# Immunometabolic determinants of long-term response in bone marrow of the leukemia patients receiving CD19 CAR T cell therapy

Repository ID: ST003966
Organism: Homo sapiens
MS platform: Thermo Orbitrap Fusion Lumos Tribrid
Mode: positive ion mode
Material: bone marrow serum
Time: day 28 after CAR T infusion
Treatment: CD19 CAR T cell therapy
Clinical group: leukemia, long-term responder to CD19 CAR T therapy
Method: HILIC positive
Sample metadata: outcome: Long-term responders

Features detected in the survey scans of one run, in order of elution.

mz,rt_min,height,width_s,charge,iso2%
292.9599,7.64,9.0e5,11,-,-
344.9845,7.64,5.0e5,19,-,-
374.9626,7.64,4.4e5,11,-,-
408.9600,7.64,3.2e5,8,-,-
170.0246,7.64,2.9e5,5,-,-
333.9727,7.64,1.8e5,21,-,-
350.9761,7.64,1.7e5,5,-,-
176.1282,7.65,3.4e5,5,-,-
104.9880,7.65,2.8e5,4,-,-
187.0090,7.65,1.8e5,10,-,-
187.0452,7.65,2.0e5,3,-,-
153.0634,7.65,2.0e5,21,-,-
201.9838,7.66,1.4e6,3,-,-
173.0784,7.66,9.2e5,40,-,-
165.0634,7.66,6.3e5,3,-,-
245.9478,7.66,6.0e5,4,-,-
357.2611,7.66,5.6e5,32,-,-
267.9300,7.66,5.6e5,3,-,-
134.0188,7.66,4.9e5,2,-,-
298.0252,7.66,4.3e5,3,-,-
316.1157,7.66,3.9e5,17,-,-
143.0815,7.66,3.4e5,3,-,-
349.9327,7.66,3.2e5,3,-,-
148.0427,7.66,2.1e5,6,-,-
231.0353,7.67,1.1e6,4,1,-
117.0658,7.67,8.3e5,2,-,-
213.0110,7.67,4.0e5,2,-,-
395.0413,7.67,3.4e5,3,-,-
191.0291,7.67,2.8e5,3,-,-
90.0549,7.67,2.2e5,3,-,-
158.9641,7.67,2.1e5,25,-,-
355.2454,7.67,1.8e5,27,-,-
313.0384,7.68,5.6e5,4,-,-
215.1254,7.69,1.8e5,26,-,-
117.0658,7.70,1.8e6,3,1,-
217.1047,7.70,1.6e6,29,-,-
161.0297,7.70,1.2e6,4,-,-
139.0478,7.70,6.5e5,4,-,-
327.2507,7.70,5.1e5,32,1,-
241.1547,7.70,4.8e5,26,-,-
325.0360,7.70,3.6e5,4,-,-
341.2662,7.70,2.8e5,30,-,-
243.0329,7.70,2.5e5,4,-,-
245.0996,7.70,2.3e5,31,-,-
83.0604,7.71,5.1e5,18,-,-
81.0447,7.72,3.6e5,77,-,-
426.9876,7.72,2.0e5,18,-,-
283.2245,7.72,1.7e5,22,-,-
116.0706,7.73,6.1e5,13,-,-
262.9817,7.73,4.7e5,19,-,-
124.0869,7.73,3.9e5,11,-,-
147.0029,7.73,2.1e5,24,-,-
313.2351,7.74,1.1e6,31,1,-
74.0964,7.74,7.4e5,6,-,-
125.1073,7.74,5.7e5,4,-,-
280.9543,7.75,1.8e5,26,-,-
128.9535,7.76,9.7e5,14,-,-
247.1030,7.76,2.7e5,4,-,-
225.1211,7.77,1.4e6,4,1,-
118.0862,7.77,5.8e5,26,1,-
141.0659,7.77,3.5e5,5,-,-
83.0604,7.78,5.8e5,2,-,-
80.1310,7.79,1.3e6,4,-,-
125.1073,7.80,6.7e5,4,1,-
135.0028,7.82,5.6e5,6,-,-
74.0964,7.84,8.5e5,6,-,-
104.1070,7.84,2.1e5,20,-,-
160.1332,7.84,1.9e5,4,-,-
80.1310,7.85,1.2e6,4,-,-
97.0760,7.85,2.4e5,18,-,-
195.0240,7.86,1.7e5,6,-,-
128.9535,7.87,9.0e5,6,-,-
125.1073,7.87,7.2e5,4,-,-
83.0603,7.88,6.2e5,4,-,-
118.0862,7.88,5.3e5,5,-,-
140.0019,7.88,4.3e5,15,-,-
106.0862,7.88,4.2e5,18,-,-
146.0812,7.88,3.2e5,4,-,-
190.0451,7.88,2.0e5,4,-,-
302.9397,7.88,1.8e5,11,-,-
180.9785,7.89,2.3e5,18,-,-
266.0976,7.92,1.6e6,3,-,-
103.0389,7.92,9.4e5,2,-,-
348.1006,7.92,2.6e5,2,-,-
298.0252,7.93,1.2e6,5,-,-
125.0209,7.93,1.1e6,4,-,-
216.0220,7.93,6.1e5,6,-,-
200.0683,7.93,3.7e5,4,-,-
212.9917,7.93,1.9e5,7,-,-
233.0875,7.93,1.9e5,5,-,-
327.0516,7.94,9.2e5,5,-,-
345.1993,7.94,5.6e5,2,-,-
211.1052,7.94,4.4e5,5,-,-
438.0810,7.94,2.1e5,3,-,-
162.3961,7.95,3.9e5,4,-,-
160.1084,7.95,3.4e5,5,-,-
86.0600,7.95,3.3e5,5,-,-
287.0596,7.95,2.5e5,3,-,-
164.3517,7.95,2.2e5,6,-,-
160.0973,7.95,2.0e5,3,-,-
369.0619,7.95,1.7e5,3,-,-
178.2898,7.96,1.4e6,2,-,-
176.0294,7.96,8.6e5,4,-,-
85.0284,7.96,5.4e5,4,-,-
161.8296,7.96,4.6e5,3,-,-
189.1233,7.96,4.3e5,5,-,-
159.9172,7.96,3.3e5,5,-,-
126.0913,7.96,2.2e5,82,-,-
409.0546,7.96,1.7e5,5,-,-
256.0145,7.96,1.7e5,5,-,-
245.0485,7.97,1.2e6,5,-,-
147.0764,7.97,4.3e5,5,-,-
133.0688,7.97,2.4e5,5,-,-
126.1364,7.98,1.5e6,6,-,-
162.1283,7.98,9.3e5,5,-,-
178.2876,7.98,7.1e5,5,-,-
114.0661,7.98,5.1e5,2,-,-
118.0862,7.99,5.7e5,6,-,-
398.0999,7.99,3.6e5,3,-,-
162.1162,8.00,9.2e5,2,-,-
287.0705,8.00,7.6e5,4,-,-
369.0734,8.00,2.2e5,4,-,-
233.9994,8.00,1.8e5,4,-,-
329.0922,8.01,2.0e6,3,1,-
307.1104,8.01,1.5e6,3,1,-
133.0737,8.01,1.0e6,4,-,-
263.1463,8.01,1.0e6,3,-,-
210.0849,8.01,7.6e5,4,1,-
146.0924,8.01,6.8e5,4,-,-
285.1284,8.01,6.8e5,3,-,-
440.1219,8.01,3.2e5,2,-,-
482.1433,8.01,2.6e5,2,-,-
170.0326,8.01,2.2e5,3,-,-
387.0509,8.01,1.8e5,3,-,-
118.0862,8.02,5.4e5,8,-,-
258.0438,8.02,3.2e5,4,-,-
218.9877,8.03,1.9e5,4,-,-
80.1310,8.03,1.1e6,17,-,-
124.0869,8.03,5.5e5,5,-,-
126.1364,8.04,1.6e6,10,-,-
268.9985,8.06,1.6e6,9,1,-
172.1332,8.06,9.7e5,5,1,-
128.9535,8.06,4.5e5,3,-,-
244.9541,8.06,1.9e5,7,-,-
351.0014,8.06,1.7e5,8,-,-
173.0785,8.07,6.6e5,28,1,-
74.0964,8.08,1.1e6,28,-,-
158.9641,8.08,1.9e5,9,-,-
140.0019,8.09,6.2e5,21,-,-
144.1019,8.09,6.1e5,4,-,-
128.9535,8.09,5.8e5,4,-,-
327.2507,8.09,3.7e5,19,-,-
135.0028,8.09,2.3e5,8,-,-
377.1665,8.09,2.3e5,45,-,-
180.9785,8.10,2.4e5,9,-,-
217.1547,8.10,2.0e5,3,-,-
125.1073,8.11,9.2e5,10,-,-
262.9817,8.11,3.0e5,9,-,-
80.9478,8.11,2.5e5,8,-,-
162.9069,8.11,2.0e5,8,-,-
124.0869,8.12,6.2e5,4,-,-
532.2515,8.12,4.4e5,29,-,-
399.2506,8.12,3.6e5,50,-,-
341.2662,8.12,2.2e5,18,-,-
219.0717,8.13,7.9e5,4,-,-
175.1078,8.14,1.7e6,4,1,-
197.0897,8.15,1.7e6,4,1,-
162.0250,8.15,4.9e5,3,-,-
246.0326,8.15,3.4e5,9,-,-
251.1367,8.15,3.1e5,12,-,-
363.0284,8.15,2.4e5,4,-,-
360.1117,8.15,1.8e5,3,-,-
387.0727,8.15,1.7e5,3,-,-
305.0698,8.16,1.8e6,7,1,-
140.0430,8.16,8.1e5,2,-,-
446.1098,8.16,4.1e5,6,-,-
143.1179,8.16,2.9e5,25,-,-
303.0654,8.16,2.7e5,4,-,-
269.1245,8.17,6.8e5,3,1,-
291.1066,8.17,3.4e5,3,-,-
171.1128,8.17,2.2e5,4,-,-
203.1390,8.17,1.7e5,2,-,-
314.0701,8.18,1.1e6,5,1,-
455.1101,8.18,5.3e5,4,1,-
279.1064,8.18,2.7e5,2,-,-
433.1282,8.18,2.5e5,4,-,-
323.0704,8.19,6.1e5,2,-,-
130.0628,8.19,5.0e5,3,-,-
464.1102,8.19,4.4e5,3,-,-
420.1466,8.19,3.5e5,3,-,-
442.1285,8.19,3.1e5,3,-,-
231.1452,8.19,2.7e5,4,-,-
107.0603,8.19,2.4e5,4,-,-
101.0709,8.19,2.4e5,5,-,-
301.0886,8.19,1.8e5,3,-,-
99.0553,8.19,1.7e5,6,-,-
429.1468,8.19,1.7e5,2,-,-
316.1755,8.19,1.7e5,8,-,-
182.1152,8.22,3.2e5,4,-,-
414.3004,8.22,1.8e5,6,1,-
219.1340,8.22,1.7e5,3,-,-
104.0706,8.23,8.3e5,4,-,-
406.1321,8.23,4.0e5,4,-,-
134.0811,8.23,3.0e5,4,-,-
174.0874,8.23,2.9e5,4,-,-
86.0600,8.23,2.8e5,4,-,-
211.0577,8.23,2.0e5,3,-,-
117.0659,8.23,1.8e5,8,-,-
365.1054,8.24,4.2e5,4,-,-
367.1499,8.24,3.7e5,4,-,-
389.1320,8.24,1.9e5,3,-,-
126.1365,8.25,1.4e6,17,-,-
124.0869,8.25,6.1e5,8,-,-
134.0188,8.25,3.1e5,4,-,-
217.1047,8.26,1.4e6,29,1,-
225.2075,8.26,8.6e5,29,-,-
247.1667,8.26,6.1e5,66,-,-
278.1388,8.26,4.2e5,32,1,-
118.1226,8.26,3.8e5,33,-,-
139.1230,8.26,3.0e5,70,-,-
533.2548,8.26,2.0e5,26,-,-
217.1296,8.27,1.8e6,4,1,-
220.1333,8.27,2.1e5,30,-,-
162.9069,8.28,1.7e5,15,-,-
118.0862,8.29,8.6e5,15,1,-
332.0330,8.29,3.1e5,5,-,-
266.1728,8.29,2.8e5,8,-,-
354.0149,8.29,2.3e5,5,-,-
120.0032,8.30,1.5e6,4,1,-
132.0767,8.30,8.8e5,4,-,-
295.1291,8.30,8.1e5,3,1,-
76.0393,8.30,7.5e5,4,-,-
304.1757,8.30,7.2e5,2,1,-
317.1109,8.30,3.2e5,3,-,-
203.0526,8.30,2.8e5,3,-,-
302.9696,8.30,2.6e5,3,-,-
201.0305,8.30,2.6e5,3,-,-
339.0927,8.30,2.5e5,3,-,-
281.0484,8.30,2.5e5,3,-,-
166.0862,8.30,2.0e5,5,-,-
408.3086,8.30,1.8e5,8,-,-
179.0486,8.30,1.8e5,3,-,-
212.9746,8.31,7.4e5,5,-,-
259.0926,8.31,4.5e5,3,-,-
358.9962,8.31,3.7e5,3,1,-
87.0440,8.31,3.7e5,4,-,-
402.9602,8.31,3.5e5,3,-,-
380.9781,8.31,3.2e5,3,-,-
161.0240,8.31,2.2e5,2,-,-
168.0995,8.32,2.5e5,3,-,-
202.2166,8.32,1.8e5,58,-,-
283.0836,8.33,9.6e5,3,1,-
244.0751,8.33,5.2e5,3,-,-
261.1017,8.33,5.1e5,3,-,-
220.1069,8.33,1.8e5,4,-,-
265.1772,8.34,2.5e5,84,-,-
202.0063,8.34,2.1e5,6,-,-
250.1779,8.34,2.1e5,26,-,-
284.0095,8.34,2.0e5,7,-,-
158.0125,8.34,1.7e5,16,-,-
314.0848,8.35,9.7e5,4,1,-
274.0922,8.35,7.6e5,4,1,15
336.0667,8.35,4.6e5,4,-,-
176.1282,8.35,3.5e5,3,-,-
254.1111,8.35,2.9e5,4,-,-
232.1293,8.35,2.7e5,4,-,-
283.1266,8.36,6.5e5,4,1,-
305.1086,8.36,3.9e5,4,-,-
149.0961,8.36,2.5e5,75,-,-
327.0905,8.36,2.5e5,3,-,-
270.0326,8.38,6.1e5,3,-,-
130.0498,8.38,2.6e5,10,-,-
248.0506,8.39,1.7e6,3,1,-
186.9954,8.39,9.6e5,8,-,-
125.1073,8.39,9.5e5,21,-,-
83.0604,8.39,8.3e5,9,-,-
226.0688,8.39,4.3e5,3,-,-
241.0234,8.40,1.7e5,24,-,-
268.9985,8.41,3.9e5,8,-,-
278.0806,8.41,2.2e5,4,-,-
236.9983,8.41,1.9e5,24,-,-
80.9478,8.41,1.8e5,8,-,-
265.1629,8.42,1.5e6,29,-,-
281.1133,8.42,1.4e6,4,1,-
325.0772,8.42,3.5e5,3,-,-
128.9535,8.42,3.1e5,7,-,-
180.9785,8.42,2.5e5,8,-,-
191.1027,8.42,2.3e5,4,-,-
270.0019,8.42,2.3e5,3,-,-
262.9816,8.42,2.3e5,8,-,-
284.0366,8.42,2.1e5,2,-,-
303.0953,8.42,2.0e5,4,-,-
202.1802,8.42,1.7e5,28,-,-
74.0964,8.43,1.1e6,11,-,-
240.0729,8.43,9.0e5,3,-,-
262.0548,8.43,7.4e5,3,-,-
181.0285,8.43,6.0e5,16,-,-
289.1509,8.43,5.4e5,3,-,-
110.0712,8.43,2.9e5,2,-,-
95.0603,8.43,2.2e5,5,-,-
120.0807,8.43,2.2e5,16,-,-
333.1152,8.43,2.0e5,5,-,-
311.1328,8.44,5.2e5,3,-,-
219.0854,8.44,5.0e5,3,-,-
152.0376,8.44,2.2e5,5,-,-
210.0172,8.44,2.0e5,5,-,-
166.0532,8.45,1.3e6,5,-,-
188.0352,8.45,7.0e5,3,-,-
189.1235,8.45,4.4e5,3,-,-
179.0926,8.45,2.2e5,3,-,-
173.0921,8.45,2.2e5,4,-,-
515.2127,8.46,1.5e6,3,-,-
110.0713,8.46,7.2e5,2,-,-
264.1189,8.46,4.2e5,2,-,-
180.0769,8.46,4.0e5,4,-,-
453.1617,8.46,3.9e5,2,-,-
426.1611,8.46,3.0e5,2,-,-
380.0175,8.46,2.0e5,3,-,-
151.0477,8.47,2.0e6,2,1,-
184.0734,8.47,1.2e6,3,-,-
336.0875,8.47,5.1e5,2,-,-
124.9998,8.47,4.4e5,3,-,-
226.0840,8.47,3.6e5,3,-,-
86.0964,8.47,3.2e5,80,-,-
178.2873,8.47,2.2e5,4,-,-
148.0733,8.48,1.5e6,4,-,-
102.0549,8.48,1.1e6,4,-,-
129.0660,8.48,6.3e5,6,-,-
293.1458,8.48,6.2e5,3,-,-
259.1068,8.48,3.7e5,4,-,-
85.0284,8.48,2.9e5,3,-,-
98.9842,8.48,2.1e5,3,-,-
85.0414,8.48,1.8e5,3,-,-
126.1365,8.49,1.2e6,3,-,-
118.0862,8.49,7.3e5,4,-,-
80.0495,8.49,7.2e5,3,-,-
79.0417,8.49,3.5e5,3,-,-
314.1597,8.49,2.1e5,2,-,-
152.0318,8.49,2.0e6,6,1,-
331.0926,8.49,6.4e5,6,-,-
477.1614,8.49,2.2e5,3,-,-
112.0393,8.49,1.8e5,4,-,-
505.1605,8.49,1.8e5,6,-,-
337.1095,8.50,1.5e6,6,1,-
315.1277,8.50,1.5e6,5,1,-
130.0567,8.50,7.7e5,5,-,-
185.0323,8.50,4.3e5,7,-,-
353.0745,8.50,3.6e5,6,-,-
130.0598,8.50,2.4e5,3,-,-
170.0553,8.50,1.7e5,6,-,-
295.1290,8.51,6.9e5,3,1,-
317.1110,8.51,4.1e5,3,-,-
212.1006,8.52,1.0e6,3,1,-
527.1420,8.52,7.9e5,6,1,-
190.1187,8.52,5.5e5,4,-,-
302.1599,8.52,2.2e5,2,-,-
118.0862,8.53,7.1e5,10,1,-
175.0826,8.53,2.4e5,3,-,-
83.0604,8.54,1.2e6,5,1,-
74.0964,8.54,1.0e6,3,-,-
88.0393,8.54,5.4e5,4,-,-
511.1741,8.54,3.7e5,3,-,-
533.1563,8.54,1.7e5,5,-,-
346.1245,8.54,1.7e5,3,-,-
125.1073,8.55,9.0e5,10,-,-
174.0873,8.55,3.2e5,4,-,-
157.1699,8.55,1.7e5,11,-,-
150.0137,8.56,1.6e6,4,1,-
126.1365,8.56,1.2e6,7,-,-
106.0862,8.56,8.3e5,33,-,-
318.0649,8.56,6.9e5,4,1,-
124.0869,8.56,6.5e5,4,-,-
277.0383,8.56,4.3e5,4,-,-
445.0893,8.56,1.8e5,3,-,-
74.0964,8.57,1.2e6,5,-,-
80.1310,8.57,8.4e5,5,1,-
150.0761,8.57,3.3e5,4,-,-
236.9983,8.57,2.0e5,9,-,-
241.0233,8.57,1.9e5,8,-,-
104.9923,8.58,1.1e6,8,-,-
140.0019,8.59,9.9e5,10,-,-
302.1600,8.59,4.9e5,3,-,-
87.0553,8.59,4.9e5,2,1,-
345.0757,8.60,7.9e5,4,1,-
122.0812,8.60,4.0e5,18,-,-
203.0526,8.60,3.2e5,4,-,-
279.1010,8.61,5.7e5,3,-,-
303.0614,8.61,4.8e5,4,-,-
74.0236,8.61,2.7e5,4,-,-
301.0830,8.61,2.6e5,2,-,-
334.1861,8.61,2.6e5,2,-,-
499.1109,8.61,2.4e5,3,-,-
323.0939,8.61,2.0e5,4,-,-
317.0770,8.61,1.8e5,4,-,-
343.0157,8.61,1.7e5,2,-,-
331.0601,8.62,1.8e6,4,1,-
87.0553,8.62,1.6e6,4,1,-
116.0342,8.62,8.2e5,3,-,-
485.0952,8.62,4.7e5,3,-,-
519.1405,8.62,4.1e5,3,1,-
